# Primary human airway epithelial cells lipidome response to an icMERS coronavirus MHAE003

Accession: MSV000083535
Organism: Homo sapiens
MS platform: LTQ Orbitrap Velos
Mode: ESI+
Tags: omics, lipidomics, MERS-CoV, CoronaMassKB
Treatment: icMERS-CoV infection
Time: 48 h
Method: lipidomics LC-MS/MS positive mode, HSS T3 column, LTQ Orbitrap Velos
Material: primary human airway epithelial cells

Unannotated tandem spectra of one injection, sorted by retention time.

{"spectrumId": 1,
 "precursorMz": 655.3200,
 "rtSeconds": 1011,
 "Mz": [369.3151,542.3819,543.3833,597.4895,598.4868,599.4373,600.1431],
 "rel": [23,32,108,29,202,999,50]}

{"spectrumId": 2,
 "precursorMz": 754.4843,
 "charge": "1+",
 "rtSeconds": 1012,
 "Mz": [166.1424,184.1937,202.1823,302.2527,324.3915,371.2994,385.3558,453.4159,454.3080,467.5343,585.6364,614.6296,653.6703,654.5878,655.5513,669.2126,695.7152,707.7128,736.7057],
 "rel": [30,260,33,48,40,433,336,999,22,103,23,56,27,473,30,21,32,127,36]}

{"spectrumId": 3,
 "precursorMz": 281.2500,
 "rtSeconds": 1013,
 "Mz": [97.1327,99.1362,125.1643,141.1293,149.1812,151.1804,179.2201,205.2517,206.2585,207.2447],
 "rel": [386,216,454,657,610,614,562,347,466,999]}

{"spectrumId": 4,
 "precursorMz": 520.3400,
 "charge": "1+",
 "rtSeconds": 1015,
 "Mz": [184.0997,405.3893,502.4748,503.4537,512.0117],
 "rel": [999,121,888,70,31]}

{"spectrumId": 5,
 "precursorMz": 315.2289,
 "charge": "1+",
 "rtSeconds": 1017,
 "Mz": [101.1202,105.0884,119.0407,123.1626,149.1429,159.0629,187.2301,189.1617,195.2096,196.1931,199.1804,209.2578,213.1507,217.1517,229.2595,240.2859,241.2696,243.2644,245.2344,246.1045,249.3156,257.1369,259.2622,268.3075,269.2952,271.3047,280.3371,287.3088,296.3469,297.3183,298.3278],
 "rel": [55,28,165,43,181,31,35,60,204,24,50,24,39,26,36,43,132,49,461,23,24,81,190,25,77,57,23,72,156,999,218]}

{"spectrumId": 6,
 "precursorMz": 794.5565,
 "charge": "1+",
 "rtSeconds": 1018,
 "Mz": [219.1376,263.1913,363.4008,531.4728,557.7095,643.6253,646.8806,647.6285,648.5699,653.5577,701.6969,749.7334,759.7034,776.6252,777.7588],
 "rel": [30,21,31,53,20,517,40,999,30,29,69,61,22,76,579]}

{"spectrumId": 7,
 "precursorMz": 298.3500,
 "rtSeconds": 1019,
 "Mz": [125.0730,143.1272,153.1801,163.1926,167.2034,169.1634,172.0969,186.1486,193.2410,202.2554,207.2219,214.2377,225.1903,234.2657,271.2326,282.2097],
 "rel": [959,322,893,325,337,999,397,444,317,286,501,915,857,310,309,869]}

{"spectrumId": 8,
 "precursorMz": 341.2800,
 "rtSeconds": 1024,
 "Mz": [121.1491,126.1637,168.1904,183.2167,183.9540,214.2525,240.1282,280.6974,283.3409,284.2881,299.3442,300.1670,305.3469,323.3906,324.3897],
 "rel": [25,57,37,999,61,133,22,37,20,42,536,26,32,317,76]}

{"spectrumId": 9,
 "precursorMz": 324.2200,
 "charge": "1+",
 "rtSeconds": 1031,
 "Mz": [109.1379,123.1447,137.1730,149.1857,165.2113,181.2124,184.2072,195.2435,201.0841,212.2207,213.1548,224.2435,239.2419,240.2734,250.3155,261.3026,264.3027,266.3198,267.3103,268.2834,279.1503,280.2490,290.3079,295.3687,305.3252,306.3607,307.3728],
 "rel": [61,55,51,25,39,39,31,26,30,36,30,56,33,58,45,45,107,55,97,147,370,52,60,27,341,999,705]}

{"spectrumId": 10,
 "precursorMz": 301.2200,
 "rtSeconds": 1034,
 "Mz": [123.1566,135.0684,140.1715,141.1753,149.1091,151.1696,163.1612,175.1883,187.1672,189.1522,199.1571,201.2581,202.0719,203.2404,217.2412,217.9535,227.1990,242.2455,243.2235,245.3042,264.0416,265.0166,273.3354,283.3485,284.2019,292.0272],
 "rel": [32,73,363,79,87,50,31,58,51,118,30,505,36,77,362,25,75,20,160,353,207,67,142,999,176,91]}

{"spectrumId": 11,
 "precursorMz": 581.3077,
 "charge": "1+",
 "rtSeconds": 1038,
 "Mz": [481.0369,496.5049,505.5754,521.5645,523.5643,524.3981,525.3723,526.3323,549.5801,562.6174,563.4838,564.2933,572.1937,573.3006],
 "rel": [23,51,35,39,56,110,788,96,20,64,999,104,58,30]}

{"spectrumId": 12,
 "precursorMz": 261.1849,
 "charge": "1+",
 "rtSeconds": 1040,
 "Mz": [110.9855,121.1130,135.1769,149.1615,150.1295,177.1393,191.2207,205.2430,218.2409,218.8722,226.2613,243.2937,244.1536],
 "rel": [24,23,80,227,25,999,121,145,37,23,26,968,58]}

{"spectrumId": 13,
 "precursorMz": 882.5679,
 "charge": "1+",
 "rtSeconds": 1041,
 "Mz": [184.2132,285.3319,298.3086,302.3704,327.3743,363.4280,367.4266,385.4140,416.3857,467.5149,468.3968,499.4487,525.5583,581.5911,585.6287,668.6771,742.6859,750.8551,782.7018,783.7733,795.8894,826.8536,864.9359,865.8662],
 "rel": [71,32,585,65,23,22,47,142,20,999,36,397,21,988,22,523,73,149,795,21,33,27,78,87]}

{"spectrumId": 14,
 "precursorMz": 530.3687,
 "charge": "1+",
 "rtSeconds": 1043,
 "Mz": [133.1111,165.1981,177.2174,192.1887,209.1759,235.1530,253.1621,279.1724,280.2461,316.3441,336.3967,373.3028,374.1794,375.2849,379.4250,403.3922,404.3712,405.4257,428.4485,437.4379,438.3678,441.4717,442.5291,446.4093,449.4891,470.4908,471.5309,472.5402,485.4938,486.4701,498.5706,511.5513,512.6113,513.5723,521.5340,522.1351],
 "rel": [60,57,41,25,235,98,28,48,33,26,147,999,67,29,31,174,257,53,39,42,40,36,57,28,29,62,112,67,701,98,48,33,210,51,55,25]}

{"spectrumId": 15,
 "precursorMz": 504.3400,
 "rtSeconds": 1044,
 "Mz": [103.0675,165.1694,209.2019,210.1819,235.1583,236.2267,277.3154,278.3242,279.3236,322.3704,373.3366,374.3354,375.3021,375.9750,485.5377,486.4818,487.4678],
 "rel": [30,30,61,51,64,45,24,33,27,40,426,999,329,24,30,337,142]}

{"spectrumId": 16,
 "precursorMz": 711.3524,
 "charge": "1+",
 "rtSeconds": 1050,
 "Mz": [305.3142,355.2278,423.5210,437.4869,523.7019,549.4380,573.1234,581.6810,582.5897,588.7901,589.8805,595.6675,598.7261,599.7507,610.7513,613.7950,622.5293,623.6295,626.5420,635.7203,647.9331,648.6479,651.5839,652.9518,653.7117,654.5415,655.5063,663.8274,665.8002,666.8136,676.5286,679.5223,692.6705,693.7424,694.6630,695.3580],
 "rel": [80,91,104,85,85,104,89,524,215,128,108,83,158,134,183,206,84,120,248,89,92,165,104,140,162,138,275,93,103,97,194,293,326,999,600,87]}

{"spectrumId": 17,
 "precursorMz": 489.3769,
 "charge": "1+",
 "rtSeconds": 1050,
 "Mz": [105.0699,119.0491,140.1069,223.1298,233.1169,335.2552,362.2296,377.2532,417.3334,474.3558,489.3781],
 "rel": [256,30,38,19,12,34,12,317,10,15,999]}

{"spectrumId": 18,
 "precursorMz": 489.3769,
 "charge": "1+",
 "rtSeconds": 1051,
 "Mz": [105.1364,119.0863,140.0656,223.2846,229.2048,233.2383,265.2020,293.2208,362.4026,369.3308,377.4319,378.3643,383.3305,471.5022,472.4898,474.5321],
 "rel": [37,31,26,29,33,49,29,77,22,90,999,35,124,70,22,56]}

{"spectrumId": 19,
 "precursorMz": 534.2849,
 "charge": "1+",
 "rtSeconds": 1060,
 "Mz": [105.0699,111.0440,119.0491,121.0647,129.0545,195.0027,249.1120,339.2890,369.1696],
 "rel": [999,31,154,43,33,85,271,23,22]}

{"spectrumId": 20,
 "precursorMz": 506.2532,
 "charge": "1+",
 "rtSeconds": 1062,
 "Mz": [155.1342,227.2185,334.9106,384.9934,388.4175,394.4482,405.7294,406.6687,419.4107,421.4511,433.3687,443.5397,446.5457,447.6632,448.4623,450.4011,459.7772,461.5053,470.4272,474.3923,478.4980,487.6731,488.5773,489.4621,498.0049],
 "rel": [30,91,45,68,36,21,22,21,589,20,21,40,37,50,59,38,32,88,31,69,34,100,272,999,55]}

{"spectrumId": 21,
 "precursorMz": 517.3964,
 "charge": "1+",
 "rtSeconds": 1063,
 "Mz": [362.3964,363.3964,364.4118,390.4135,431.4949,444.4963,461.4935,487.5479,499.4860,500.5224],
 "rel": [74,39,228,49,999,22,238,417,82,45]}

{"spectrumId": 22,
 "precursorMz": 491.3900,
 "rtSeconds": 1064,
 "Mz": [105.0698,106.0732,379.2686,491.3933],
 "rel": [86,42,659,999]}

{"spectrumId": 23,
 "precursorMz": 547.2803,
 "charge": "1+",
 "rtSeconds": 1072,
 "Mz": [103.0388,104.1063,106.9185,121.0647,133.0857,134.0890,140.1062,147.0804,149.0948,165.0903,166.0942,177.1120,184.0742,199.9865,207.9978,209.1171,247.2056,291.2320,292.2351,313.3402,332.2549,339.2889,349.2582,393.3219,434.3057,434.3728,435.3185,441.2372,444.3774,459.2473,460.2502,461.3827],
 "rel": [187,27,24,116,227,22,28,48,25,121,24,49,62,20,77,29,71,118,59,25,45,42,523,97,24,37,239,31,34,119,62,999]}

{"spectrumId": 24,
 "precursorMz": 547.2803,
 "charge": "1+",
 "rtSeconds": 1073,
 "Mz": [349.4185,379.3740,417.4174,435.4801,441.4951,442.5363,459.4095,460.5120,474.7061,485.4804,486.4841,502.6503,517.7154,528.4661,529.6016,530.5693],
 "rel": [277,22,89,426,45,38,71,88,38,29,24,24,39,69,999,754]}

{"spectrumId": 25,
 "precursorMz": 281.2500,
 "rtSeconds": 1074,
 "Mz": [123.1327,151.1522,165.2094,207.2097,221.2785,223.2788,225.2495,263.3283,264.0893],
 "rel": [25,27,25,38,24,63,21,999,70]}

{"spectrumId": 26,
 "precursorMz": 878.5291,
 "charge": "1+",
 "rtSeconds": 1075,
 "Mz": [229.2080,271.0930,289.2151,343.3194,384.0098,385.1505,403.3956,457.3256,498.6910,499.4134,516.9523,517.6227,571.4539,613.3766,631.6283,687.7021,693.8113,727.7482,729.7637,791.8232,793.4635,801.6703,815.5844,817.6357,820.7578,841.8737,842.8889,843.7438,845.7798,860.8546,861.8875],
 "rel": [93,999,22,31,74,204,48,68,60,109,23,25,111,68,49,38,21,26,33,26,29,91,75,34,22,32,208,881,20,65,184]}

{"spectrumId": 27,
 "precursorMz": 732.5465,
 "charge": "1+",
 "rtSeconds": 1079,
 "Mz": [97.1011,99.1171,111.1169,113.1325,117.0909,131.0700,133.0857,135.1015,175.0964,177.1118,184.0731,221.1382,257.2465],
 "rel": [58,24,40,20,136,56,999,24,21,271,761,29,43]}

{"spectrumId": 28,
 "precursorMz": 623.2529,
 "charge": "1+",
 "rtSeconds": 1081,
 "Mz": [175.1116,255.0778,313.1198,337.0234,369.1822,393.0857,435.0966,449.1486,511.1272,525.1802,567.1902,581.2413,623.2526],
 "rel": [143,143,92,29,114,303,54,158,49,151,999,90,438]}

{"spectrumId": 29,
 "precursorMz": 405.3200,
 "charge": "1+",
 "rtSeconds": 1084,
 "Mz": [123.0823,139.1463,233.2799,241.1597,279.3162,303.3581,304.3579,330.7011,334.6671,348.3219,359.4145,375.4510,389.4417],
 "rel": [483,208,236,194,999,781,906,176,192,248,518,447,561]}

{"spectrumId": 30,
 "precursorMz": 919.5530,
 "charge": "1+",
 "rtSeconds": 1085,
 "Mz": [310.3604,444.3899,461.4995,521.5743,592.9546,607.0345,623.5051,634.4476,637.3624,652.9393,665.4403,718.5071,768.8615,773.5846,779.5750,782.1136,789.1183,810.4590,817.0660,827.7985,830.8278,831.9243,832.8903,835.1962,856.7389,858.9006,859.8232,861.2550,874.8322,875.7942,884.0432,884.8285,887.8960,888.7656,901.6138,902.6210],
 "rel": [201,141,214,172,177,171,133,155,215,143,131,142,179,144,231,249,136,219,184,441,228,755,959,533,510,166,251,133,169,141,236,222,271,179,999,466]}

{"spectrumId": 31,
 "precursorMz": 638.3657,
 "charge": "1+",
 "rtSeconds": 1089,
 "Mz": [151.1059,184.1201,195.1884,209.2340,211.2097,235.2897,239.1762,277.3157,283.2018,297.1606,321.3636,327.2059,371.4101,410.3889,509.3753,510.1611,519.5345,524.7309,525.7346,526.6232,539.6599,575.6291,577.4636,578.6089,580.6406,581.3167,582.5352,595.6714,602.7480,603.5861,607.3378,619.8749,620.7187,621.5822,629.6470,630.3050],
 "rel": [214,35,112,140,37,65,115,330,300,53,237,83,49,31,999,30,31,47,43,38,31,44,52,70,61,34,115,53,38,111,38,91,319,646,80,44]}

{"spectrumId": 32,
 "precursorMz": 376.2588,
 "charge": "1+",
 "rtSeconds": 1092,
 "Mz": [123.1247,135.1417,149.1185,165.0464,179.0243,209.2458,222.2094,225.2629,233.2691,235.2956,236.2905,254.3048,264.2713,272.9580,277.3243,291.3396,292.2473,293.2906,295.2130,300.3320,302.3204,303.3218,313.3296,316.2710,318.3170,319.3354,320.2469,330.4001,331.3720,333.3544,340.3885,341.3188,358.3143,359.3099,360.2217,367.9590],
 "rel": [50,31,27,29,43,40,52,26,37,32,40,30,49,29,30,67,132,261,30,28,159,28,89,49,105,65,126,104,91,36,70,80,999,259,31,60]}

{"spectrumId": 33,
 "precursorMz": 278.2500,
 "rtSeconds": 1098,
 "Mz": [67.0951,93.1145,127.1569,141.1519,166.1690,179.1915,194.2378,203.2196,218.2563,235.2154,237.0618,242.2834,261.3184],
 "rel": [28,52,172,999,316,35,20,30,59,48,78,32,305]}

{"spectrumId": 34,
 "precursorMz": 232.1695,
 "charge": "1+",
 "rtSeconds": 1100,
 "Mz": [106.1099,118.1605,127.9326,131.8662,133.0121,133.8459,135.0690,158.1443,158.8667,168.9088,171.9494,176.2281,198.1680,204.1925,215.2169,216.2042,223.8956],
 "rel": [103,112,69,57,45,102,241,811,101,52,505,505,395,260,999,278,143]}

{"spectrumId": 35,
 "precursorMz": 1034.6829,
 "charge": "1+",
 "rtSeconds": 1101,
 "Mz": [387.4297,613.5006,763.6335,973.8981,1017.2421,1017.9421],
 "rel": [27,21,47,30,108,999]}

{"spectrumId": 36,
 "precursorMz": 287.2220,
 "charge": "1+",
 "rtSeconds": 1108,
 "Mz": [135.1477,139.1618,145.0225,149.1930,163.1371,165.1480,171.0339,173.2080,176.1809,177.2143,187.2322,207.1903,215.2588,227.2451,231.2626,231.8994,243.2963,244.2480,245.2885,252.3074,269.3235,270.2687,271.8487],
 "rel": [141,33,38,371,226,85,35,36,22,244,25,26,91,128,472,133,82,25,217,56,999,129,22]}

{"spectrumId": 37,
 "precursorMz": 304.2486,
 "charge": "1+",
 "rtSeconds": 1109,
 "Mz": [73.0035,128.0034,163.0734,164.1538,176.1434,178.1932,187.2107,190.1707,220.2663,257.2865,262.2889,268.3094,276.3369,286.3379,287.3100],
 "rel": [20,74,84,28,21,52,29,28,54,30,59,50,55,999,301]}

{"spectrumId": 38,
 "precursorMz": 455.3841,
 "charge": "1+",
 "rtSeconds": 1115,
 "Mz": [189.2115,205.0549,225.1716,269.3250,277.3220,326.3692,339.4117,343.3639,363.2479,370.2037,371.3480,384.6855,391.3440,397.4266,399.3430,409.4840,410.4909,412.3794,413.3096,420.7097,423.4820,427.4773,437.4984,447.1146],
 "rel": [37,36,48,42,44,45,41,80,66,81,89,36,39,195,139,299,593,149,49,53,80,70,999,35]}

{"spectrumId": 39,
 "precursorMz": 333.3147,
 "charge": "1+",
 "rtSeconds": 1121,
 "Mz": [109.1095,121.1259,123.1577,127.1669,137.1401,149.1270,151.1761,165.1503,177.2280,179.1660,191.2423,193.1964,205.2561,207.2622,209.2316,211.2042,221.2382,233.2856,235.2243,247.3055,255.2215,263.3124,273.2661,277.2329,287.3215,291.3369,301.3253,305.2641,315.3434],
 "rel": [218,24,106,24,75,71,193,65,57,40,327,119,77,33,41,269,43,33,58,27,60,39,237,126,74,42,54,29,999]}

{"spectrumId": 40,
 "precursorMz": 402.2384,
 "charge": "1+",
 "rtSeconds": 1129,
 "Mz": [175.1719,203.0732,207.1454,257.3090,258.2501,267.3259,271.3024,277.3399,289.3487,297.3334,317.3809,318.3212,319.2869,323.3505,338.1324,339.3567,341.2160,342.3436,344.4212,345.2610,357.4123,367.4297,384.4719,385.4012,386.2064],
 "rel": [51,51,32,33,51,38,46,37,45,36,100,999,54,54,37,278,55,86,62,102,262,151,769,344,33]}
